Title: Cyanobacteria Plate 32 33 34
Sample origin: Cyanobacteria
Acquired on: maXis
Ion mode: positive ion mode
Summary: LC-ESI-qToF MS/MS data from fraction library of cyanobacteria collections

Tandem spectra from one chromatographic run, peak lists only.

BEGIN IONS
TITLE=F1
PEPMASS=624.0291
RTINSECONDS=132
622.0275 100
558.0189 6
540.0007 18
477.9865 8
475.9984 5
455.9838 5
413.9823 8
393.9652 10
352.9384 8
351.9513 5
331.9550 6
311.9487 5
292.9293 4
290.9281 5
289.9384 5
END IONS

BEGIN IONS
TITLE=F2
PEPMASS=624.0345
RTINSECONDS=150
622.0303 100
540.0054 5
477.9822 9
475.9970 4
457.9853 5
455.9841 6
413.9848 5
393.9675 5
373.9692 10
371.9631 5
351.9587 4
337.1018 5
331.9470 4
289.9411 4
248.9820 6
END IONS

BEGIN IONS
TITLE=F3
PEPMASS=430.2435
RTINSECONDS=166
430.2428 100
298.2131 8
268.1171 5
242.1440 5
217.1248 7
216.1211 45
173.0920 5
159.0649 32
137.0569 4
123.1183 15
115.0404 9
102.0928 14
99.0417 8
END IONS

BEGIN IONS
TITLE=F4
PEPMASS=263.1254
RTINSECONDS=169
263.1281 7
261.1295 8
229.0753 6
186.1203 16
185.1151 100
183.1108 6
137.0612 6
105.0723 10
END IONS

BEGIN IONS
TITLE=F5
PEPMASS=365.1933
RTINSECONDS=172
365.1933 13
363.1785 12
363.1353 4
289.0773 9
247.0803 7
230.0744 6
229.0758 6
211.0642 5
199.0674 3
196.1015 4
195.0992 100
185.1201 5
179.0777 3
175.0662 3
174.9993 3
147.1170 3
END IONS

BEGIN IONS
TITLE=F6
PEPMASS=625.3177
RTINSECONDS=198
625.3162 100
623.2991 7
623.0273 11
622.0277 31
592.3148 6
591.3123 11
539.9955 5
494.2396 7
493.2452 21
461.2049 4
459.2316 6
427.2148 6
409.1986 5
394.2129 9
393.1930 7
365.2459 5
362.1647 6
361.1594 13
359.1119 6
328.1622 5
327.1562 9
293.1432 11
275.1269 9
273.1485 5
262.1108 10
261.1076 20
253.1510 4
221.1156 4
193.0847 5
189.0872 13
179.0695 4
162.0601 4
161.0573 34
159.0775 5
149.1040 4
133.0623 4
END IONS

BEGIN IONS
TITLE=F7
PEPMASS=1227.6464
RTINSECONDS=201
629.3041 3
628.3276 3
627.3237 11
626.3194 30
625.3184 100
624.2992 3
623.3841 4
623.2993 5
622.3717 4
621.3677 17
620.3598 26
593.2918 7
592.3169 4
586.3646 5
575.3279 3
494.2444 6
493.2401 20
461.2424 4
461.2040 3
459.2396 3
394.1919 3
393.1911 7
359.1806 5
343.1873 3
321.1646 5
293.1332 8
261.1070 4
201.0868 5
193.0844 2
171.1167 4
161.0610 3
149.0977 4
END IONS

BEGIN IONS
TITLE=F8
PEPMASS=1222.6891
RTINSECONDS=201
626.3198 12
625.3174 70
623.3624 5
622.3687 12
622.2764 6
621.3685 47
620.3625 100
618.3456 7
616.3445 7
593.2970 4
591.3177 4
493.2387 14
461.2270 6
393.1882 16
293.1332 6
275.1223 6
261.1100 8
259.1301 4
217.0844 4
173.1407 4
149.0933 11
145.0664 4
135.1217 4
131.0851 10
125.0998 7
121.1020 4
119.0858 4
END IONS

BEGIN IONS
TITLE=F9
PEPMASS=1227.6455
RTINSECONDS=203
641.2930 2
627.3206 9
626.3210 46
625.3182 100
624.3081 4
622.3649 13
621.3660 18
620.3651 37
593.2964 5
592.3169 4
591.3128 5
494.2415 7
493.2404 18
393.1854 9
376.1723 2
375.1787 3
361.1642 4
359.1800 5
343.1541 2
303.1579 2
293.1366 9
289.1428 3
277.1039 4
276.1269 2
261.1064 4
259.1258 3
223.0916 3
177.0484 2
175.0709 4
162.0617 4
133.1035 2
131.0847 2
105.0715 5
END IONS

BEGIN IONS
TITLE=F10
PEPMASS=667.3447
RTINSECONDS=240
667.3429 7
438.1962 3
437.1929 13
347.1727 5
346.1703 15
345.1667 100
343.1874 5
337.1065 5
313.1796 5
263.1245 4
237.1115 5
206.0851 8
205.0818 4
177.0685 4
150.1031 3
136.0482 6
END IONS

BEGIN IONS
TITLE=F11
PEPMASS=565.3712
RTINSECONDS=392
565.3715 100
563.3721 6
547.3519 5
533.3452 11
532.3639 7
531.3618 13
515.3311 4
513.3560 8
467.3128 5
364.2143 7
363.2121 26
345.2054 4
337.1049 8
332.1924 5
331.1875 14
305.1736 7
291.1910 9
264.1626 6
263.1615 34
260.1755 6
259.1631 7
232.1398 10
231.1353 42
219.1414 8
205.1186 7
204.1451 5
176.1184 6
161.0580 5
147.0776 5
END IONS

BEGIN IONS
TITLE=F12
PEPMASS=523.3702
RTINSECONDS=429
523.3708 66
521.3247 3
291.1879 4
274.1836 6
273.1797 100
273.1421 4
END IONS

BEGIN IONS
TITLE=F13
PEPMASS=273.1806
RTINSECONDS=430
273.1796 100
271.3152 4
230.2200 17
229.2150 2
212.2056 2
196.1133 3
194.1987 13
182.0908 3
181.0927 3
180.0761 4
137.1302 4
END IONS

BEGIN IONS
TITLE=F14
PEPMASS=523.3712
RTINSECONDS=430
523.3705 74
521.3181 4
291.1881 6
274.1827 22
273.2347 3
273.1799 100
181.1208 3
165.1290 2
END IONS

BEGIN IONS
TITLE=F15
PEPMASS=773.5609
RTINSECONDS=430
773.5613 51
524.3788 5
523.3564 7
275.1866 4
274.1845 16
273.1797 100
END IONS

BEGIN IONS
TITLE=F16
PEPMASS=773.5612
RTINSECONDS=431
773.5592 51
771.4077 5
771.3580 6
770.3857 8
523.3696 6
521.2562 5
275.1227 5
274.1830 24
273.2581 6
273.1801 100
166.1280 7
161.1021 4
END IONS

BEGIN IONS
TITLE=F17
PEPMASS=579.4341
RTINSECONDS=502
579.4340 81
327.2242 4
325.2153 5
303.2201 3
302.2172 20
301.2106 100
149.0974 3
END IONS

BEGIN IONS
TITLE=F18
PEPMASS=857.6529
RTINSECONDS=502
857.6528 28
854.5620 4
853.5005 4
579.4431 7
560.3497 4
486.2993 5
358.1680 5
302.2152 16
301.2118 100
301.0681 4
END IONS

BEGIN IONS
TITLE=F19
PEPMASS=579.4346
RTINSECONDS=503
579.4348 68
577.3566 2
325.2117 8
302.2124 17
301.2115 100
END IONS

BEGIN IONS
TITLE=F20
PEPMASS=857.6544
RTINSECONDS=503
857.6599 22
580.4428 3
303.2190 4
302.2169 19
301.2116 100
225.1335 4
END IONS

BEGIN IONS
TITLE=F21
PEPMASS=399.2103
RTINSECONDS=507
399.2101 100
369.1821 5
351.1841 9
343.2274 4
296.2975 6
258.1636 5
254.1034 6
156.1352 5
150.0884 7
END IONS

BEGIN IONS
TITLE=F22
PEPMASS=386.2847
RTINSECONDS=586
386.2855 100
316.1954 3
315.1956 4
314.1904 5
182.0943 4
135.0995 6
134.0963 40
103.0530 2
END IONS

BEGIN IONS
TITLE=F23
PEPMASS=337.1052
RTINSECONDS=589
337.1058 96
335.2304 13
298.3096 100
267.1969 22
252.1796 13
134.0969 82
END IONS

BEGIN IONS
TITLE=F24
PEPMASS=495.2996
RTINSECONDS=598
495.3005 100
475.3186 3
451.7917 2
415.2823 4
414.2702 10
413.2648 8
242.2893 2
END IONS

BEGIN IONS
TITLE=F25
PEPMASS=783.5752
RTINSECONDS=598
414.2659 8
413.2664 40
395.3087 8
394.3002 33
393.2972 100
301.1411 3
281.1697 3
END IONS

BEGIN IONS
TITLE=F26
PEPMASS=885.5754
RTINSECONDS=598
885.5786 3
497.3063 7
496.5682 2
496.3041 31
495.5667 4
495.2992 100
494.5622 4
414.2678 10
413.2659 32
410.4687 2
301.1377 3
191.1340 3
END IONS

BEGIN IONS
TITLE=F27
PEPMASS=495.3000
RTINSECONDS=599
495.2994 100
453.7975 3
415.2706 4
414.2688 6
413.2708 4
298.2169 5
147.1162 3
END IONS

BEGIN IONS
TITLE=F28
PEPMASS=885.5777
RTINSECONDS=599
885.5667 5
609.2642 7
531.2411 4
496.5825 3
496.3015 26
495.5691 6
495.2997 100
494.5661 12
415.2647 4
414.2666 21
413.2655 35
410.4658 3
343.1810 3
301.1416 4
END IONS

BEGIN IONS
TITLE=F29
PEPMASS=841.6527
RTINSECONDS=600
453.3875 5
452.3748 26
451.3747 62
431.2914 5
415.2699 5
414.2703 28
413.2679 100
301.1436 14
END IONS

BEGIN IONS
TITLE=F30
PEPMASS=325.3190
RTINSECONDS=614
285.2946 25
284.2937 100
267.2681 5
261.8918 4
END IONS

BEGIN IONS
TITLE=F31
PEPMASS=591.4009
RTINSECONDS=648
591.3976 50
589.3813 19
534.3586 6
533.3328 7
478.3027 7
477.3012 4
476.2899 9
463.2846 5
449.2957 10
448.2943 26
447.2918 7
433.3040 14
432.2953 32
418.2780 5
417.2740 11
409.2371 6
392.2262 40
391.2238 100
390.2197 4
316.2006 4
315.1940 5
258.1209 5
151.0738 15
END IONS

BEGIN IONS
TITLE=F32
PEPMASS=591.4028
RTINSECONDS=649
591.3998 46
589.3851 10
534.3668 4
533.3571 6
478.3003 3
477.2934 8
476.2899 6
463.2766 3
449.3001 7
448.3903 2
448.2935 25
447.2834 3
434.2677 3
433.3031 14
432.3005 39
432.2612 4
419.2787 4
418.2749 7
417.2759 12
409.2399 6
406.2075 3
405.2046 8
403.2236 2
393.2371 6
392.2271 39
391.2244 100
377.2116 4
371.2544 3
314.1805 3
254.0995 2
183.1092 3
151.0736 13
END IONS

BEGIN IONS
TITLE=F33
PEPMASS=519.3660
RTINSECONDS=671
519.3651 100
270.3159 50
226.9556 56
END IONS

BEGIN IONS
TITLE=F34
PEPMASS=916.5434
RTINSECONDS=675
916.5485 6
686.4382 10
685.4324 54
638.2953 8
607.2510 7
257.1197 5
255.1044 10
254.1000 100
194.0741 7
173.0980 8
172.0965 44
END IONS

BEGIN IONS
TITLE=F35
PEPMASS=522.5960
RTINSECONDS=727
522.5963 100
270.3142 4
END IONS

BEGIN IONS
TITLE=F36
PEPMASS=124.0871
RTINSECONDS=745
124.0867 100
107.0587 9
END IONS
